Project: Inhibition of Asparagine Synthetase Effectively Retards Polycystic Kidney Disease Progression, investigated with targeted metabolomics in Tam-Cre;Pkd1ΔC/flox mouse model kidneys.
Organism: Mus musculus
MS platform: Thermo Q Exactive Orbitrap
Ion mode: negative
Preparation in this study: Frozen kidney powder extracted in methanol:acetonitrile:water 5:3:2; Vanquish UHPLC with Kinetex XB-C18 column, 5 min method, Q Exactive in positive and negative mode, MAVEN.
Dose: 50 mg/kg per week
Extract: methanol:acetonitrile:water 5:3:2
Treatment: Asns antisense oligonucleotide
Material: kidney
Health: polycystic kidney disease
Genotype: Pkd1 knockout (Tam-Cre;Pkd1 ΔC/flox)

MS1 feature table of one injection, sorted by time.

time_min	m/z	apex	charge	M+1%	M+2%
1.97	410.237	1.3e5	-	-	-
1.97	774.544	8.6e4	-	-	-
1.97	71.014	6.5e4	-	-	-
1.97	223.118	5.2e5	-	-	-
1.97	405.141	3.5e5	-	-	-
1.97	138.020	3.2e5	-	-	-
1.97	329.197	2.8e5	1	21	25
1.97	337.185	2.3e5	-	-	-
1.97	329.176	2.1e5	-	-	-
1.97	689.398	2.0e5	1	58	-
1.97	317.216	1.8e5	-	-	-
1.97	838.560	1.5e5	-	-	-
1.97	635.511	1.2e5	-	-	-
1.97	387.219	1.1e5	-	-	-
1.97	76.304	9.6e4	-	-	-
1.97	209.103	8.9e4	-	-	-
1.97	713.489	7.9e4	-	-	-
1.97	357.192	7.5e4	-	-	-
1.97	405.213	6.3e4	-	-	-
1.97	332.174	1.5e5	2	37	-
1.97	256.192	1.5e5	-	-	-
1.97	434.258	1.4e5	-	-	-
1.97	255.160	1.3e5	-	-	-
1.97	329.234	9.0e4	-	-	-
1.97	225.113	7.3e4	-	-	-
1.97	239.095	6.7e4	-	-	-
1.97	341.179	6.4e4	-	-	-
1.98	830.592	4.5e5	1	57	18
1.98	425.110	2.0e5	-	-	-
1.98	393.172	1.9e5	-	-	-
1.98	556.268	1.5e5	-	-	-
1.98	892.607	1.4e5	-	-	-
1.98	177.092	1.4e5	-	-	-
1.98	81.296	1.0e5	-	-	-
1.98	557.288	1.0e5	-	-	-
1.98	150.002	4.2e5	-	-	-
1.98	374.201	2.3e5	1	32	-
1.98	362.237	1.4e5	-	-	-
1.98	311.187	1.3e5	-	-	-
1.98	407.187	9.3e4	-	-	-
1.98	287.223	7.4e4	-	-	-
1.99	747.566	5.8e5	1	50	13
1.99	323.190	3.4e5	-	-	-
1.99	509.288	2.8e5	-	-	-
1.99	277.144	2.6e5	-	-	-
1.99	713.352	2.5e5	1	35	-
1.99	436.253	1.2e5	-	-	-
1.99	876.575	6.8e4	-	-	-
1.99	485.279	4.1e5	-	-	-
1.99	804.576	3.1e5	-	-	-
1.99	313.144	1.2e5	-	-	-
1.99	306.161	1.2e5	-	-	-
1.99	604.362	8.8e4	-	-	-
1.99	221.128	8.8e4	-	-	-
1.99	814.561	8.6e4	-	-	-
1.99	269.212	8.3e4	-	-	-
1.99	445.296	7.8e4	-	-	-
1.99	84.621	6.2e4	-	-	-
1.99	715.511	5.8e4	-	-	-
2.00	215.165	7.1e5	1	15	-
2.00	106.041	4.3e5	-	-	-
2.00	850.560	4.3e5	-	-	-
2.00	529.305	2.6e5	-	-	-
2.00	409.236	1.9e5	-	-	-
2.00	400.216	1.9e5	-	-	-
2.00	653.302	1.8e5	-	-	-
2.00	299.186	1.8e5	-	-	-
2.00	500.278	1.6e5	-	-	-
2.00	388.253	1.5e5	-	-	-
2.00	638.331	1.5e5	-	-	-
2.00	169.087	9.5e4	-	-	-
2.00	258.153	9.3e4	-	-	-
2.00	349.205	9.2e4	-	-	-
2.00	612.261	7.8e4	-	-	-
2.00	371.084	7.6e4	-	-	-
2.00	389.182	5.9e4	-	-	-
2.00	199.134	4.3e5	1	14	-
2.00	573.330	1.6e5	-	-	-
2.00	66.591	1.3e5	-	-	-
2.00	820.598	9.1e4	-	-	-
2.00	367.231	7.6e4	-	-	-
2.01	307.195	6.7e5	1	11	-
2.01	827.564	3.6e5	-	-	-
2.01	461.249	2.5e5	2	58	-
2.01	415.234	2.0e5	-	-	-
2.01	395.244	1.3e5	1	33	-
2.01	362.172	1.3e5	-	-	-
2.01	403.195	1.2e5	-	-	-
2.01	152.035	1.1e5	-	-	-
2.01	439.270	1.1e5	-	-	-
2.01	290.197	8.5e4	-	-	-
2.01	78.919	5.2e5	-	-	-
2.01	351.217	1.4e5	-	-	-
2.01	411.242	1.1e5	-	-	-
2.01	389.237	8.2e4	-	-	-
2.01	802.560	7.7e4	-	-	-
2.01	843.591	7.4e4	-	-	-
2.01	822.566	6.5e4	-	-	-
2.01	127.040	6.4e4	-	-	-
2.01	145.051	6.2e4	-	-	-
2.02	257.176	3.4e5	-	-	-
2.02	481.295	2.2e5	1	19	-
2.02	253.145	1.4e5	-	-	-
2.02	753.383	1.3e5	-	-	-
2.02	729.383	1.1e5	-	-	-
2.02	426.232	1.1e5	1	43	-
2.02	777.576	8.8e4	-	-	-
2.02	417.211	5.2e5	-	-	-
2.02	165.056	4.2e5	-	-	-
2.02	403.213	3.6e5	1	30	-
2.02	389.197	2.0e5	-	-	-
2.02	353.215	1.9e5	1	27	-
2.02	828.569	1.1e5	-	-	-
2.02	285.171	1.0e5	-	-	-
2.02	123.902	8.6e4	-	-	-
2.02	862.560	7.0e4	-	-	-
2.02	391.226	5.1e5	1	32	-
2.02	417.156	4.5e5	1	23	-
2.02	462.257	2.8e5	2	62	-
2.02	403.140	1.6e5	-	-	-
2.02	232.098	1.5e5	-	-	-
2.02	903.965	1.3e5	-	-	-
2.02	269.176	1.2e5	-	-	-
2.02	287.186	1.0e5	-	-	-
2.02	236.105	9.8e4	-	-	-
2.02	221.155	7.1e4	-	-	-
2.03	158.061	4.5e5	-	-	-
2.03	868.608	3.7e5	1	53	-
2.03	852.576	2.3e5	1	48	-
2.03	805.579	1.5e5	-	-	-
2.03	291.160	1.4e5	-	-	-
2.03	891.594	8.9e4	-	-	-
2.03	824.544	8.3e4	-	-	-
2.03	251.060	8.1e4	-	-	-
2.03	136.863	7.5e4	-	-	-
2.03	372.138	7.4e4	-	-	-
2.03	313.202	6.6e4	-	-	-
2.03	654.362	6.6e4	-	-	-
2.03	349.202	6.1e4	-	-	-
2.03	270.207	6.8e5	1	17	-
2.03	818.592	5.9e5	1	48	-
2.03	845.611	5.2e5	-	-	-
2.03	866.592	4.6e5	1	55	-
2.03	469.283	4.1e5	1	22	-
2.03	351.221	2.7e5	-	-	-
2.03	697.357	1.6e5	-	-	-
2.03	390.268	1.5e5	-	-	-
2.03	855.595	9.6e4	-	-	-
2.03	305.082	9.4e4	-	-	-
2.03	431.228	8.2e4	-	-	-
2.03	813.541	7.4e4	-	-	-
2.03	97.328	7.1e4	-	-	-
2.03	758.498	7.1e4	-	-	-
2.03	330.292	6.6e4	-	-	-
2.04	309.171	7.3e5	1	19	-
2.04	826.561	6.5e5	-	-	-
2.04	835.533	2.5e5	1	60	-
2.04	513.310	2.2e5	-	-	-
2.04	432.279	7.9e4	-	-	-
2.04	832.512	6.5e4	-	-	-
2.04	345.192	6.4e4	-	-	-
2.04	489.278	3.4e5	1	27	-
2.04	155.108	1.7e5	-	-	-
2.04	622.336	1.2e5	-	-	-
2.04	557.336	1.1e5	-	-	-
2.04	878.591	7.9e4	1	52	-
2.05	405.228	2.7e5	-	-	-
2.05	395.247	2.2e5	-	-	-
2.05	391.213	1.4e5	-	-	-
2.05	890.590	1.3e5	-	-	-
2.05	297.047	1.2e5	-	-	-
2.05	277.145	1.2e5	-	-	-
2.05	325.250	7.2e4	-	-	-
2.05	83.025	6.2e5	-	-	-
2.05	580.362	5.7e5	1	31	-
2.05	197.061	2.8e5	-	-	-
2.05	851.564	2.4e5	-	-	-
2.05	463.265	2.0e5	2	40	-
2.05	566.346	1.9e5	-	-	-
2.05	109.041	1.6e5	-	-	-
2.05	97.328	8.5e4	-	-	-
2.05	101.061	6.5e4	-	-	-
2.05	251.114	6.0e4	-	-	-
2.05	359.208	5.9e4	-	-	-
2.06	333.247	5.0e5	1	20	-
2.06	255.079	1.7e5	-	-	-
2.06	365.236	1.7e5	-	-	-
2.06	571.312	1.3e5	-	-	-
2.06	745.550	1.3e5	-	-	-
2.06	439.274	1.3e5	-	-	-
2.06	377.246	7.4e4	-	-	-
2.06	297.244	6.9e4	-	-	-
2.06	387.286	2.5e5	1	23	-
2.06	215.165	2.2e5	-	-	-
2.06	285.207	1.9e5	-	-	-
2.06	636.388	8.4e4	-	-	-
2.06	329.197	7.7e4	-	-	-
2.06	229.181	3.1e5	-	-	-
2.06	215.051	2.8e5	-	-	-
2.06	379.234	2.5e5	-	-	-
2.06	239.165	2.2e5	-	-	-
2.06	437.267	1.9e5	-	-	-
2.06	327.254	1.1e5	-	-	-
2.06	426.186	9.7e4	-	-	-
2.06	90.059	8.6e4	-	-	-
2.07	409.263	1.2e5	-	-	-
2.07	817.579	9.1e4	-	-	-
2.07	180.957	8.7e4	-	-	-
2.07	347.171	6.2e4	-	-	-
2.07	430.263	6.5e5	1	28	-
2.07	480.310	3.5e5	1	41	-
2.07	389.324	1.7e5	-	-	-
2.07	435.239	1.7e5	-	-	-
2.07	557.321	1.2e5	-	-	-
2.07	229.145	1.0e5	-	-	-
2.07	167.061	8.9e4	-	-	-
2.07	809.516	7.8e4	-	-	-
2.07	462.257	7.6e4	-	-	-
2.07	146.035	7.5e4	-	-	-
2.07	461.182	7.5e4	-	-	-
2.07	421.223	6.6e4	-	-	-
2.08	473.403	3.8e5	1	36	-
2.08	612.261	3.0e5	1	34	-
2.08	530.302	3.0e5	1	29	36
2.08	211.127	1.9e5	-	-	-
2.08	97.328	1.0e5	-	-	-
2.08	636.350	9.3e4	-	-	-
2.08	185.155	8.1e4	-	-	-
2.08	166.051	7.9e4	-	-	-
2.08	371.226	7.2e4	-	-	-
2.08	293.176	5.3e5	1	19	-
2.08	419.257	5.1e5	-	-	-
2.08	299.186	3.8e5	1	15	-
2.08	271.192	3.6e5	1	16	-
2.08	237.150	1.7e5	-	-	-
2.08	193.087	1.4e5	-	-	-
2.08	871.626	8.0e4	-	-	-
2.08	86.025	6.8e4	-	-	-
2.09	786.529	2.7e5	-	-	-
2.09	585.328	2.1e5	-	-	-
2.09	508.341	1.6e5	-	-	-
2.09	449.312	1.3e5	-	-	-
2.09	481.301	9.6e4	-	-	-
2.09	281.176	8.8e4	-	-	-
2.09	848.581	8.4e4	-	-	-
2.09	784.506	8.3e4	-	-	-
2.09	123.902	7.4e4	-	-	-
2.09	792.576	7.1e4	-	-	-
2.09	724.522	6.9e4	-	-	-
2.09	118.016	6.2e4	-	-	-
2.09	93.824	5.9e4	-	-	-
2.09	759.566	3.3e5	-	-	-
2.09	341.270	2.8e5	-	-	-
2.09	640.292	2.2e5	1	39	-
2.09	286.202	2.1e5	-	-	-
2.09	357.228	1.8e5	-	-	-
2.09	226.181	1.6e5	-	-	-
2.09	405.268	1.6e5	-	-	-
2.09	421.263	1.5e5	-	-	-
2.09	315.254	9.8e4	-	-	-
2.09	305.176	9.1e4	-	-	-
2.09	201.957	6.9e4	-	-	-
2.09	598.372	6.9e4	-	-	-
2.09	343.231	6.4e4	-	-	-
2.10	224.028	5.2e5	-	-	-
2.10	558.334	2.0e5	1	38	47
2.10	808.514	1.5e5	-	-	-
2.10	242.056	1.1e5	-	-	-
2.10	430.182	1.0e5	-	-	-
2.10	664.381	7.2e4	-	-	-
2.10	815.564	6.3e4	-	-	-
2.10	261.985	6.0e4	-	-	-
2.10	346.177	1.4e5	-	-	-
2.10	97.328	1.4e5	-	-	-
2.10	760.513	1.0e5	-	-	-
2.10	585.352	8.1e4	-	-	-
2.10	461.349	6.9e4	-	-	-
2.10	319.177	6.6e4	-	-	-
2.10	733.550	6.6e4	-	-	-
2.10	305.186	6.5e4	-	-	-
2.11	283.191	2.4e5	-	-	-
2.11	163.040	1.8e5	-	-	-
2.11	193.123	1.3e5	-	-	-
2.11	335.223	9.0e4	-	-	-
2.11	358.123	6.7e4	-	-	-
2.11	259.137	3.6e5	-	-	-
2.11	888.576	3.3e5	-	-	-
2.11	426.187	2.2e5	-	-	-
2.11	807.501	1.6e5	-	-	-
2.11	837.548	8.7e4	-	-	-
2.11	489.147	7.7e4	-	-	-
2.11	816.576	1.6e5	-	-	-
2.11	177.092	1.2e5	-	-	-
2.11	245.121	9.1e4	-	-	-
2.11	839.563	8.0e4	-	-	-
2.11	436.282	6.5e4	-	-	-
2.12	395.244	2.2e5	-	-	-
2.12	760.569	1.5e5	-	-	-
2.12	578.346	1.2e5	-	-	-
2.12	824.544	8.4e4	-	-	-
2.12	315.181	7.0e4	-	-	-
2.12	377.201	6.4e4	-	-	-
2.12	371.138	6.5e5	1	12	-
2.12	357.123	4.7e5	-	-	-
2.12	367.161	3.5e5	-	-	-
2.12	251.060	3.0e5	-	-	-
2.12	315.197	1.8e5	-	-	-
2.12	359.262	1.4e5	-	-	-
2.12	473.218	1.4e5	-	-	-
2.12	435.278	1.4e5	-	-	-
2.12	287.186	1.3e5	-	-	-
2.12	375.309	1.2e5	-	-	-
2.12	365.232	1.1e5	-	-	-
2.12	875.564	9.6e4	-	-	-
2.12	832.513	6.7e4	-	-	-
2.12	333.207	6.7e4	-	-	-
2.12	654.360	6.0e4	-	-	-
2.13	429.180	5.9e5	-	-	-
2.13	806.498	3.5e5	-	-	-
2.13	786.508	3.5e5	1	48	-
2.13	311.117	2.8e5	-	-	-
2.13	195.139	2.0e5	-	-	-
2.13	403.252	1.5e5	-	-	-
2.13	389.331	1.4e5	-	-	-
2.13	373.045	1.2e5	-	-	-
2.13	503.163	1.0e5	-	-	-
2.13	384.175	8.7e4	-	-	-
2.13	245.103	8.2e4	-	-	-
2.13	93.824	7.5e4	-	-	-
2.13	359.120	6.4e4	-	-	-
2.13	329.092	5.8e4	-	-	-
2.13	341.233	1.9e5	-	-	-
2.13	889.579	1.8e5	-	-	-
2.13	384.178	1.0e5	-	-	-
2.13	343.107	9.8e4	-	-	-
2.13	365.206	6.7e4	-	-	-
2.13	399.239	6.1e4	-	-	-
2.13	113.061	6.0e4	-	-	-
2.14	223.134	3.1e5	-	-	-
2.14	417.268	2.8e5	-	-	-
2.14	357.247	2.3e5	1	32	-
2.14	243.160	2.0e5	-	-	-
2.14	354.203	1.3e5	-	-	-
2.14	297.207	1.1e5	-	-	-
2.14	822.566	8.0e4	-	-	-
2.14	389.346	7.2e4	-	-	-
2.14	86.025	6.1e4	-	-	-
2.14	227.165	7.3e5	1	11	-
2.14	313.202	8.4e4	-	-	-
2.14	199.134	7.0e4	-	-	-
2.14	816.532	6.3e4	-	-	-
2.14	199.170	6.1e4	-	-	-
2.15	325.079	2.4e5	-	-	-
2.15	253.123	2.4e5	-	-	-
2.15	222.077	1.8e5	-	-	-
2.15	219.103	1.7e5	-	-	-
2.15	249.150	9.1e4	-	-	-
2.15	141.017	4.6e5	-	-	-
2.15	285.207	4.3e5	1	20	-
2.15	434.266	3.5e5	-	-	-
2.15	374.245	3.3e5	-	-	-
2.15	420.251	2.5e5	-	-	-
2.15	207.139	1.3e5	-	-	-
2.15	448.174	1.2e5	-	-	-
2.15	421.156	1.1e5	-	-	-
2.15	442.329	1.1e5	-	-	-
2.15	160.038	8.5e4	-	-	-
2.15	417.322	6.6e4	-	-	-
2.15	418.271	6.1e4	-	-	-
2.15	371.244	6.0e5	1	28	-
2.15	83.025	3.1e5	-	-	-
2.15	169.123	2.1e5	-	-	-
2.15	874.560	1.3e5	-	-	-
2.15	351.217	1.1e5	-	-	-
2.15	219.088	8.7e4	-	-	-
2.16	566.346	2.7e5	-	-	-
2.16	375.309	1.4e5	-	-	-
2.16	375.257	1.2e5	-	-	-
2.16	372.140	1.0e5	-	-	-
2.16	257.103	9.1e4	-	-	-
2.16	724.520	7.9e4	-	-	-
2.16	522.391	7.0e4	-	-	-
2.16	241.181	3.8e5	-	-	-
2.16	604.462	2.2e5	-	-	-
2.16	267.114	9.9e4	-	-	-
2.16	387.239	9.6e4	-	-	-
2.16	327.181	9.5e4	-	-	-
2.16	389.255	6.5e4	-	-	-
2.17	389.339	9.6e4	-	-	-
2.17	319.231	8.8e4	-	-	-
2.17	355.107	7.2e4	-	-	-
2.17	631.516	1.8e5	1	44	-
2.17	387.229	1.6e5	-	-	-
2.17	93.021	1.4e5	-	-	-
2.17	523.295	1.1e5	-	-	-
2.17	203.108	8.8e4	-	-	-
2.17	329.233	8.4e4	-	-	-
2.18	383.175	6.3e5	1	16	16
2.18	389.292	4.8e5	-	-	-
2.18	96.168	4.1e5	-	-	-
